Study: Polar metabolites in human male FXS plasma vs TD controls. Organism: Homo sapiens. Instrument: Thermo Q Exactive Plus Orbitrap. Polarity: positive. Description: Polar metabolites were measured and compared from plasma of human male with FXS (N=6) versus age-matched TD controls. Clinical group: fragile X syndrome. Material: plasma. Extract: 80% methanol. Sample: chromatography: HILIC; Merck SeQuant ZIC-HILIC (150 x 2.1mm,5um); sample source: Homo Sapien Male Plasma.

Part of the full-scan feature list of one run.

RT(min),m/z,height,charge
2.14,544.339,2.4e7,1
2.14,546.355,6.6e6,1
2.14,568.339,3.3e6,1
2.14,478.292,1.9e6,1
2.14,424.341,1.6e6,1
2.14,204.105,1.2e6,-
2.14,400.341,9.5e5,-
2.14,480.308,7.5e5,1
2.14,548.370,6.2e5,-
2.17,522.355,4.4e7,1
2.17,184.073,3.3e6,1
2.17,510.355,3.1e6,1
2.17,480.344,1.9e6,1
2.17,542.322,1.7e6,1
2.17,496.309,1.5e6,-
2.17,454.292,1.0e6,1
2.19,520.339,8.7e7,1
2.19,518.322,2.5e6,1
2.19,125.000,7.5e5,-
2.19,98.984,5.6e5,-
2.19,478.328,5.4e5,1
2.19,508.339,4.9e5,1
2.21,496.339,2.5e8,1
2.21,290.268,8.3e6,1
2.21,508.376,1.2e6,1
2.21,991.670,8.2e5,1
2.21,124.084,6.6e5,-
2.21,534.295,5.8e5,1
2.24,494.324,7.4e6,1
2.26,482.324,2.2e6,1
2.26,482.360,1.8e6,1
2.26,370.294,5.8e5,-
2.28,468.308,4.6e6,1
2.28,226.180,7.3e5,-
2.28,813.682,5.9e5,-
2.28,368.279,4.8e5,1
2.31,585.270,1.9e6,1
2.31,333.144,4.8e5,1
2.33,343.295,6.3e5,1
2.33,344.279,5.2e5,-
